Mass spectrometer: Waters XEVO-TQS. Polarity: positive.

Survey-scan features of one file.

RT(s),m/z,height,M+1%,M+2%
73,304.668,4.4e7,-,-
73,305.372,4.0e7,-,-
73,305.180,3.8e7,-,-
73,305.116,3.7e7,-,-
73,305.244,3.7e7,-,-
73,305.052,3.6e7,-,-
73,305.436,3.5e7,-,-
73,304.924,3.2e7,-,-
73,240.266,3.1e7,-,-
73,305.500,3.0e7,-,-
73,334.692,3.0e7,-,-
73,240.202,2.9e7,-,-
73,240.138,2.8e7,-,-
73,240.394,2.7e7,-,-
73,240.074,2.6e7,-,-
73,240.010,2.6e7,-,-
73,239.946,2.5e7,-,-
73,240.458,2.4e7,-,-
73,305.564,2.4e7,-,-
73,240.522,2.1e7,-,-
73,239.818,1.6e7,-,-
73,305.628,1.6e7,-,-
73,334.756,1.6e7,-,-
76,304.028,1.3e8,-,-
76,304.284,1.3e8,-,-
76,304.220,1.3e8,-,-
76,304.156,1.3e8,-,-
76,304.092,1.3e8,-,-
76,304.412,1.3e8,-,-
76,305.308,3.9e7,-,-
76,304.988,3.3e7,-,-
76,304.860,3.2e7,-,-
76,304.732,3.2e7,-,-
76,304.796,3.1e7,-,-
76,239.882,2.1e7,-,-
76,334.820,1.3e7,-,-
79,303.644,1.7e7,-,-
82,513.993,1.3e8,-,-
82,303.708,4.8e7,-,-
89,359.594,2.0e7,-,-
89,140.393,1.2e7,-,-
92,514.634,1.3e8,-,-
92,458.623,1.3e8,-,-
92,359.658,1.1e8,-,-
92,240.330,2.4e7,-,-
92,180.663,1.2e7,-,-
95,362.794,1.4e7,-,-
104,513.993,1.3e8,-,-
104,549.391,2.5e7,-,-
104,549.071,2.4e7,-,-
104,549.199,2.3e7,-,-
104,549.135,2.3e7,-,-
104,549.263,2.3e7,-,-
104,549.455,2.2e7,-,-
104,549.519,2.1e7,-,-
104,549.327,2.1e7,-,-
104,549.007,2.1e7,-,-
104,548.943,1.9e7,-,-
104,549.583,1.8e7,-,-
104,548.879,1.7e7,-,-
104,549.647,1.6e7,-,-
104,549.711,1.4e7,-,-
104,549.775,1.4e7,-,-
108,514.634,1.3e8,-,-
111,709.798,1.2e7,-,-
114,458.623,1.3e8,-,-
114,710.118,1.2e7,-,-
123,759.403,1.6e7,-,-
127,758.763,1.7e7,-,-
127,832.242,1.2e7,-,-
127,685.603,1.2e7,-,-
130,758.635,1.8e7,-,-
133,514.377,1.3e8,-,-
133,760.107,1.7e7,-,-
139,759.595,1.5e7,-,-
142,758.187,2.2e7,-,-
142,757.803,2.2e7,-,-
142,757.739,2.1e7,-,-
142,758.251,1.9e7,-,-
142,759.787,1.6e7,-,-
158,759.339,1.3e7,-,-
161,458.111,1.3e8,-,-
161,458.239,1.3e8,-,-
161,458.303,1.3e8,-,-
161,458.367,1.3e8,-,-
161,458.431,1.3e8,-,-
161,458.495,1.3e8,-,-
161,458.175,1.3e8,-,-
165,514.442,1.3e8,-,-
165,514.377,1.3e8,-,-
168,458.047,1.3e8,-,-
168,178.166,6.4e7,-,-
168,178.294,6.2e7,-,-
168,178.102,6.1e7,-,-
168,178.038,6.0e7,-,-
168,178.230,5.8e7,-,-
168,177.974,5.7e7,-,-
168,177.910,5.5e7,-,-
183,710.182,1.4e7,-,-
187,458.303,1.3e8,-,-
190,123.939,1.5e7,-,-
190,123.811,1.3e7,-,-
193,331.619,8.3e7,-,-
193,124.067,1.4e7,-,-
196,180.983,1.7e7,-,-
196,124.003,1.4e7,-,-
196,165.106,1.2e7,-,-
199,140.265,3.2e7,-,-
199,140.329,2.4e7,-,-
199,180.791,1.8e7,-,-
199,150.060,1.7e7,-,-
199,181.111,1.6e7,-,-
199,150.317,1.6e7,-,-
199,149.996,1.6e7,-,-
199,123.875,1.6e7,-,-
199,181.175,1.6e7,-,-
199,181.047,1.5e7,-,-
199,180.855,1.4e7,-,-
199,124.131,1.4e7,-,-
199,150.381,1.2e7,-,-
199,180.663,1.2e7,-,-
202,140.137,4.9e7,-,-
202,140.073,4.7e7,-,-
202,140.009,4.6e7,-,-
202,139.753,4.5e7,-,-
202,139.817,4.4e7,-,-
202,139.945,4.4e7,-,-
202,139.881,4.3e7,-,-
202,140.201,3.9e7,-,-
202,139.689,3.6e7,-,-
202,139.625,3.1e7,-,-
202,139.561,2.5e7,-,-
202,180.919,1.7e7,-,-
202,139.497,1.5e7,-,-
202,124.195,1.4e7,-,-
202,181.239,1.4e7,-,-
202,140.393,1.3e7,-,-
202,149.804,1.3e7,-,-
209,122.146,1.3e8,-,-
212,139.113,3.9e7,-,-
212,138.985,3.9e7,-,-
212,139.049,3.7e7,-,-
212,138.921,3.6e7,-,-
212,138.857,3.2e7,-,-
212,150.189,1.9e7,-,-
212,149.932,1.7e7,-,-
212,150.125,1.6e7,-,-
212,150.253,1.5e7,-,-
212,149.868,1.5e7,-,-
212,757.419,1.4e7,-,-
212,622.298,1.4e7,-,-
212,666.208,1.4e7,-,-
212,622.106,1.4e7,-,-
212,534.093,1.4e7,-,-
212,666.272,1.3e7,-,-
212,831.538,1.2e7,-,-
212,710.374,1.2e7,-,-
212,833.202,1.2e7,-,-
212,622.426,1.2e7,-,-
212,833.458,1.2e7,-,-
212,833.074,1.2e7,-,-
212,832.946,1.2e7,-,-
215,514.442,1.3e8,-,-
215,758.379,1.8e7,-,-
215,758.955,1.8e7,-,-
215,757.483,1.6e7,-,-
215,758.507,1.6e7,-,-
215,832.050,1.6e7,-,-
215,759.531,1.5e7,-,-
215,831.922,1.5e7,-,-
215,578.260,1.5e7,-,-
215,831.794,1.5e7,-,-
215,578.068,1.5e7,-,-
215,759.467,1.4e7,-,-
215,831.986,1.4e7,-,-
215,534.157,1.4e7,-,-
215,578.324,1.4e7,-,-
215,832.114,1.4e7,-,-
215,831.858,1.4e7,-,-
215,621.914,1.4e7,-,-
215,622.042,1.4e7,-,-
215,534.349,1.4e7,-,-
215,832.626,1.4e7,-,-
215,832.690,1.3e7,-,-
215,533.901,1.3e7,-,-
215,622.234,1.3e7,-,-
215,621.978,1.3e7,-,-
215,831.730,1.3e7,-,-
215,533.965,1.3e7,-,-
215,685.539,1.3e7,-,-
215,831.602,1.3e7,-,-
215,622.170,1.3e7,-,-
215,832.882,1.3e7,-,-
215,666.464,1.2e7,-,-
215,832.178,1.2e7,-,-
215,709.798,1.2e7,-,-
215,577.876,1.2e7,-,-
215,489.989,1.2e7,-,-
215,534.413,1.2e7,-,-
215,490.309,1.2e7,-,-
218,758.059,2.5e7,-,-
218,757.867,2.4e7,-,-
218,758.123,2.3e7,-,-
218,757.675,2.2e7,-,-
218,757.995,2.2e7,-,-
218,757.611,2.0e7,-,-
218,757.547,1.9e7,-,-
218,758.315,1.7e7,-,-
218,759.915,1.7e7,-,-
218,758.827,1.7e7,-,-
218,758.443,1.7e7,-,-
218,759.275,1.7e7,-,-
218,759.851,1.6e7,-,-
218,759.147,1.6e7,-,-
218,685.923,1.5e7,-,-
218,759.979,1.5e7,-,-
218,685.731,1.5e7,-,-
218,534.029,1.5e7,-,-
218,759.659,1.5e7,-,-
218,577.940,1.5e7,-,-
218,760.235,1.5e7,-,-
218,578.196,1.4e7,-,-
218,685.795,1.4e7,-,-
218,609.689,1.4e7,-,-
218,686.051,1.4e7,-,-
218,685.859,1.4e7,-,-
218,686.115,1.4e7,-,-
218,578.004,1.4e7,-,-
218,534.221,1.4e7,-,-
218,759.211,1.4e7,-,-
218,685.987,1.4e7,-,-
218,685.283,1.4e7,-,-
218,685.475,1.4e7,-,-
218,610.073,1.3e7,-,-
218,685.347,1.3e7,-,-
218,685.411,1.3e7,-,-
218,831.666,1.3e7,-,-
218,610.009,1.3e7,-,-
218,490.117,1.3e7,-,-
218,832.306,1.3e7,-,-
218,533.837,1.2e7,-,-
218,610.265,1.2e7,-,-
218,665.824,1.2e7,-,-
221,757.931,2.3e7,-,-
221,758.571,1.7e7,-,-
221,760.043,1.5e7,-,-
221,685.667,1.4e7,-,-
221,610.137,1.4e7,-,-
221,760.171,1.4e7,-,-
221,578.388,1.3e7,-,-
221,577.812,1.3e7,-,-
221,622.362,1.3e7,-,-
221,609.817,1.3e7,-,-
221,685.603,1.3e7,-,-
221,149.740,1.3e7,-,-
221,760.299,1.3e7,-,-
221,609.753,1.2e7,-,-
221,683.426,1.2e7,-,-
221,578.452,1.2e7,-,-
221,686.179,1.2e7,-,-
225,578.132,1.4e7,-,-
225,709.990,1.3e7,-,-
225,710.246,1.3e7,-,-
225,709.925,1.2e7,-,-
225,534.285,1.2e7,-,-
225,621.850,1.2e7,-,-
225,578.516,1.2e7,-,-
225,490.181,1.2e7,-,-
225,490.245,1.2e7,-,-
228,666.144,1.4e7,-,-
247,124.131,1.7e7,-,-
247,164.850,1.4e7,-,-
250,165.170,1.6e7,-,-
250,164.786,1.4e7,-,-
250,164.722,1.2e7,-,-
256,334.820,1.4e7,-,-
256,334.948,1.3e7,-,-
256,643.229,1.3e7,-,-
256,555.152,1.3e7,-,-
256,598.999,1.3e7,-,-
256,687.331,1.3e7,-,-
256,334.884,1.3e7,-,-
256,335.076,1.2e7,-,-
263,181.047,1.9e7,-,-
263,181.175,1.9e7,-,-
263,180.791,1.7e7,-,-
263,180.727,1.6e7,-,-
263,165.042,1.4e7,-,-
263,164.978,1.4e7,-,-
263,123.747,1.3e7,-,-
263,165.106,1.2e7,-,-
266,140.137,4.6e7,-,-
266,140.073,4.5e7,-,-
266,140.009,4.4e7,-,-
266,139.817,4.3e7,-,-
266,140.201,4.3e7,-,-
266,139.753,4.1e7,-,-
266,139.689,3.7e7,-,-
266,140.265,3.6e7,-,-
266,139.625,3.2e7,-,-
266,139.561,2.3e7,-,-
266,181.111,2.0e7,-,-
266,180.983,1.9e7,-,-
266,180.919,1.7e7,-,-
266,180.663,1.7e7,-,-
266,123.875,1.7e7,-,-
266,180.855,1.7e7,-,-
266,124.067,1.7e7,-,-
266,123.811,1.7e7,-,-
266,124.003,1.6e7,-,-
266,124.195,1.6e7,-,-
266,123.939,1.6e7,-,-
266,180.599,1.2e7,-,-
266,124.259,1.2e7,-,-
266,164.914,1.2e7,-,-
266,165.234,1.2e7,-,-
266,123.683,1.2e7,-,-
269,139.881,4.5e7,-,-
269,139.945,4.2e7,-,-
269,140.329,1.9e7,-,-
269,181.239,1.6e7,-,-
269,139.497,1.4e7,-,-
275,117.985,1.8e7,-,-
275,118.241,1.8e7,-,-
275,118.113,1.7e7,-,-
275,118.049,1.7e7,-,-
275,117.921,1.5e7,-,-
275,118.177,1.5e7,-,-
275,117.729,1.3e7,-,-
275,118.369,1.3e7,-,-
278,117.857,1.8e7,-,-
278,118.305,1.5e7,-,-
282,534.093,1.3e7,-,-
282,622.298,1.2e7,-,-
291,514.506,1.3e8,-,-
291,514.569,1.3e8,-,-
291,514.634,1.3e8,-,-
291,514.698,1.3e8,-,-
291,514.762,1.3e8,-,-
291,514.826,1.3e8,-,-
291,514.890,1.3e8,-,-
291,514.954,1.3e8,-,-
291,515.018,1.3e8,-,-
291,515.082,1.3e8,-,-
291,515.146,1.3e8,-,-
291,515.210,1.3e8,-,-
291,515.274,1.3e8,-,-
291,515.338,1.3e8,-,-
291,268.434,1.3e8,-,-
291,268.498,1.3e8,-,-
291,760.171,1.3e8,-,-
291,760.299,1.3e8,-,-
291,514.313,1.3e8,-,-
291,514.377,1.3e8,-,-
291,760.235,1.3e8,-,-
291,268.626,1.3e8,-,-
291,514.442,1.3e8,-,-
291,268.562,1.3e8,-,-
291,515.594,1.3e8,-,-
291,515.658,1.3e8,-,-
291,515.978,1.3e8,-,-
291,515.722,1.3e8,-,-
291,515.914,1.3e8,-,-
291,515.786,1.3e8,-,-
291,515.850,1.2e8,-,-
291,516.042,1.1e8,-,-
291,516.106,1.0e8,-,-
291,516.170,9.8e7,-,-
291,760.107,9.6e7,-,-
291,268.370,9.1e7,-,-
291,516.234,7.9e7,-,-
291,516.298,6.7e7,-,-
291,516.362,5.1e7,-,-
291,516.490,3.6e7,-,-
291,516.554,3.4e7,-,-
291,516.426,3.3e7,-,-
291,516.682,3.3e7,-,-
291,516.618,3.2e7,-,-
291,516.746,3.1e7,-,-
294,292.889,5.7e7,-,-
294,292.697,5.5e7,-,-
294,292.825,5.3e7,-,-
294,292.953,5.3e7,-,-
294,292.761,5.2e7,-,-
294,293.017,5.0e7,-,-
294,293.081,5.0e7,-,-
294,128.613,4.9e7,-,-
294,128.549,3.7e7,-,-
297,128.997,7.0e7,-,-
297,128.933,6.7e7,-,-
297,129.061,6.7e7,-,-
297,128.805,6.5e7,-,-
297,128.869,6.3e7,-,-
297,129.125,5.7e7,-,-
297,128.741,5.6e7,-,-
297,129.189,5.2e7,-,-
297,128.677,5.1e7,-,-
301,262.992,1.2e7,-,-
304,487.685,1.8e7,-,-
304,485.764,1.8e7,-,-
